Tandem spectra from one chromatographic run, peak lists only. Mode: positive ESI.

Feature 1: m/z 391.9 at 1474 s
112.4:5 148.9:82 162.8:5 166.0:3 166.7:44 180.8:3 259.4:5 260.4:38 277.5:3 278.6:100

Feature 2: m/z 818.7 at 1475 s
533.8:28 551.3:39 621.9:92 671.0:32 697.7:55 701.9:83 772.5:27 799.9:97 816.8:25 818.5:100

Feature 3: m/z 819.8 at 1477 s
334.9:24 460.5:42 538.2:34 565.3:32 582.7:43 623.4:61 713.2:67 744.3:100 769.5:53 819.5:20

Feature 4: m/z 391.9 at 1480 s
112.5:5 148.9:93 162.9:3 166.6:36 180.6:2 259.1:3 260.3:39 278.6:100

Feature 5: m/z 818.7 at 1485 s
340.8:15 427.8:100 521.6:19 601.0:21 623.3:18 653.8:24 729.6:18 775.0:18 800.3:15 818.6:41

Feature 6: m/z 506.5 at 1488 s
326.3:56 362.4:38 382.3:49 385.2:59 417.7:36 424.2:26 425.7:26 456.4:27 490.0:41 506.4:100

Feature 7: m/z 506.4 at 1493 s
215.6:46 251.7:42 389.7:31 390.8:27 422.5:53 425.1:36 442.3:29 458.6:32 471.3:35 499.2:100

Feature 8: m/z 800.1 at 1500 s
238.6:11 687.2:24 722.8:25 729.9:36 738.0:22 750.7:18 753.6:73 785.2:36 794.8:21 800.1:100

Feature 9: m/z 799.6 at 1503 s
355.6:23 389.1:22 536.7:58 627.2:53 664.6:74 682.5:32 714.7:47 761.7:100 769.2:23 789.6:32

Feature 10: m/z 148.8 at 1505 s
72.7:2 101.6:9 105.6:2 116.5:79 129.7:2 134.3:12 142.6:2 148.8:100

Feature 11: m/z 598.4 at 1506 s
305.8:12 354.8:9 361.4:15 362.1:19 410.5:12 417.9:25 418.6:13 485.4:42 541.5:100 542.2:35

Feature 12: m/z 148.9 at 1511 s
44.5:2 72.6:6 102.8:2 115.0:6 116.5:81 117.6:10 134.5:18 136.2:4 148.8:100

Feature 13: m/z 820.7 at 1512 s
546.2:20 608.2:38 624.4:23 673.7:78 701.3:26 705.5:78 708.4:20 709.2:20 803.3:100 810.5:51

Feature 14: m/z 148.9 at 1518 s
72.8:8 103.1:5 115.5:4 116.5:100 129.7:3 132.8:4 134.4:20 148.8:81

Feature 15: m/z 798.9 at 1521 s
636.0:22 645.1:12 717.3:19 718.1:82 726.1:12 742.1:29 761.4:15 771.2:21 782.2:26 799.0:100

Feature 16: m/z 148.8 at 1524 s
54.4:2 72.7:4 102.7:5 104.6:2 116.5:100 129.9:14 134.3:19 148.8:70

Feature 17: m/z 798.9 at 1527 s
448.8:13 578.9:34 603.7:28 614.6:42 648.5:10 664.7:22 700.3:15 780.2:17 786.7:37 798.8:100

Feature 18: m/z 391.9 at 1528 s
112.5:6 148.9:94 166.7:39 180.7:4 258.6:4 260.2:40 260.8:6 278.0:7 278.7:100 279.6:4

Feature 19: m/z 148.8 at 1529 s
102.5:4 115.8:6 116.5:100 129.6:10 130.8:6 134.4:36 148.8:94

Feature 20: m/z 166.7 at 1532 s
74.2:12 119.9:53 133.6:10 134.5:13 137.6:8 148.8:100 151.2:18 152.4:30 154.7:9 166.8:47

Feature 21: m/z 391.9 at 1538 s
112.4:4 148.9:83 162.8:5 166.7:39 180.8:5 258.6:3 259.5:7 260.3:39 277.7:2 278.6:100

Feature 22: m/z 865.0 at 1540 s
334.4:17 348.6:15 366.4:16 474.9:55 491.7:38 492.4:24 504.3:16 505.7:37 506.4:100 865.0:51

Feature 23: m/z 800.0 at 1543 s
539.9:21 568.9:100 642.2:6 666.1:31 747.3:22 785.1:37

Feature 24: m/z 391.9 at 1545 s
112.6:8 148.9:95 150.0:3 162.9:6 166.6:46 180.6:3 260.3:52 277.8:6 278.6:100 279.6:2

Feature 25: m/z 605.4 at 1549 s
369.6:7 410.0:4 425.5:15 441.1:4 493.0:35 493.7:6 549.2:100 594.9:16 596.0:3 605.1:24

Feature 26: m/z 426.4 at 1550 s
224.4:42 242.6:34 252.4:59 320.8:47 330.4:50 331.3:99 360.9:100 392.8:25

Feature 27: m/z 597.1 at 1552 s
249.6:26 305.6:28 354.4:25 361.6:32 417.5:44 466.7:18 485.0:37 498.3:25 541.1:100 578.9:39

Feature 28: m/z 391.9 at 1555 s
112.6:6 148.8:87 162.8:4 166.6:44 180.6:3 259.0:5 259.8:10 260.5:32 277.4:3 278.6:100

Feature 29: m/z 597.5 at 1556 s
305.7:15 354.6:22 361.6:26 410.7:9 417.7:35 484.8:22 485.5:10 498.0:12 541.1:100 578.9:19

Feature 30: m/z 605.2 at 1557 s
369.5:6 410.1:4 418.4:4 425.5:27 426.2:4 436.8:6 493.0:82 549.1:100 594.9:26 605.1:21

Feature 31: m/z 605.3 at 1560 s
369.5:4 425.5:16 426.3:2 437.0:3 482.9:3 493.0:36 493.6:7 549.1:100 594.9:20 605.1:24

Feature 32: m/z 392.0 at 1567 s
112.5:7 148.9:100 149.8:2 162.9:3 166.7:48 180.6:4 260.2:37 277.9:4 278.6:96 279.6:5

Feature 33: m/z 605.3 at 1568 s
369.6:9 410.2:6 418.3:5 425.8:24 436.9:5 493.1:50 549.1:100 549.8:5 595.0:23 605.0:37

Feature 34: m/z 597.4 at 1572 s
305.8:31 354.3:26 361.7:48 417.5:47 466.9:13 485.0:24 498.1:15 541.2:100 579.0:23 597.1:17

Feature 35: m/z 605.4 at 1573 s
369.5:3 418.5:3 424.9:3 425.7:14 437.0:3 493.0:38 493.7:3 549.1:100 595.0:13 605.1:38

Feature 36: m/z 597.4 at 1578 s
242.7:13 249.6:16 305.5:20 354.4:20 361.6:54 417.6:64 484.7:29 541.1:100 541.7:13 579.0:17

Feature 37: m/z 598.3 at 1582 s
298.7:7 305.9:11 361.8:26 411.0:11 418.1:27 418.7:9 485.4:24 541.6:100 580.1:8 598.2:9

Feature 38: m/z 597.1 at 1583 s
305.6:40 354.6:30 361.6:46 410.2:25 417.6:73 466.7:28 484.9:44 498.4:23 541.1:100 578.9:49

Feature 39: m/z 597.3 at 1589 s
305.5:31 354.7:27 361.6:53 362.4:13 417.6:65 466.7:18 485.1:15 498.4:16 541.1:100 578.9:33

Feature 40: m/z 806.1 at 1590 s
414.9:29 495.8:64 548.8:39 625.4:50 707.0:29 723.9:30 757.0:31 759.0:42 788.2:100 806.1:41

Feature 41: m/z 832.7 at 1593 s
266.7:13 280.8:13 284.7:17 298.5:41 354.7:100 372.3:12 386.3:18 428.6:30 502.7:33 576.6:12

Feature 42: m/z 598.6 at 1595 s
298.6:4 305.7:10 354.8:8 361.6:14 362.4:14 417.9:19 418.8:6 485.6:26 541.7:100 581.0:5

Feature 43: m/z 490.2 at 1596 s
181.7:31 266.6:100 363.6:37 377.7:48 378.5:87 409.6:49 426.2:89 442.4:41 472.3:32 490.0:42

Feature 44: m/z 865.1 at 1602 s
333.9:10 334.7:14 352.2:27 474.9:67 490.8:10 492.0:38 505.8:35 506.5:53 780.6:10 865.1:100

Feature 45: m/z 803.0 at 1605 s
606.8:31 723.4:28 773.1:13 784.5:10 803.0:100

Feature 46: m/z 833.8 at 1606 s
284.7:19 298.6:40 354.8:100 355.8:53 386.4:18 387.5:15 429.7:15 502.6:16 503.6:26 815.5:13

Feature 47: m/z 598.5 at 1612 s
305.5:5 306.2:9 354.8:6 362.1:13 418.0:25 418.7:10 485.4:18 486.0:7 541.7:100 579.9:7

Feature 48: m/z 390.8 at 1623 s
112.5:4 148.8:100 162.8:5 166.6:52 180.7:5 259.7:5 260.4:16 278.6:88

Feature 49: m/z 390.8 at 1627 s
112.6:3 148.9:100 162.8:4 166.6:59 180.6:9 259.5:2 260.4:18 278.6:73

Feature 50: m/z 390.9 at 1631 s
112.5:4 148.9:100 162.9:4 166.6:48 258.8:3 260.3:22 278.6:66

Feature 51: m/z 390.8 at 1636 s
112.6:5 148.8:100 162.8:4 166.0:5 166.7:52 180.6:6 260.2:17 277.6:2 278.6:78

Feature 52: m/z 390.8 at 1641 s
112.4:4 148.9:100 162.7:3 166.7:66 260.3:23 278.6:91

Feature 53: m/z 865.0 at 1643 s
351.9:16 352.6:13 380.5:11 393.5:9 474.9:58 485.9:9 492.0:42 505.8:35 506.4:100 865.2:51

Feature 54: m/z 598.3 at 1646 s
298.5:6 305.7:10 361.7:8 362.4:9 410.5:6 418.1:28 485.3:13 541.7:100 578.8:4 598.3:5

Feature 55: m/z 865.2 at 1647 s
316.8:8 334.4:7 352.1:11 380.4:10 474.9:57 491.3:8 492.3:22 505.9:41 506.6:26 865.1:100

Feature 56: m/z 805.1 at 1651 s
378.5:5 412.9:100 414.0:66 506.4:11 518.1:8 591.0:11 736.7:5 783.4:26 803.1:13 804.9:12

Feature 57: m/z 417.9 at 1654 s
280.9:6 303.7:14 321.0:29 370.4:10 371.3:9 376.6:100 385.1:5 401.0:13 402.1:53

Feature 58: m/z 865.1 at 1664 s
334.7:8 474.9:59 486.9:10 490.9:13 491.7:42 492.5:18 506.2:93 506.8:15 807.3:13 865.2:100

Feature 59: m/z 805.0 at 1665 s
412.5:8 413.1:100 414.1:45 423.0:4 513.0:3 526.5:6 608.1:5 609.4:10 623.6:4 805.0:13

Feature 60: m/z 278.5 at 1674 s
112.7:25 148.9:25 166.6:100 167.8:9 204.5:38 232.9:5 260.5:8

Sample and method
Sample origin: Pseudomonas aeruginosa
Acquired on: LCQ Advantage
Sample: treatment: untreated; strain: PA14
Project: Biofilm inhibitor taurolithocholic acid alters colony morphology, specialized metabolism, and virulence of Pseudomonas aeruginosa
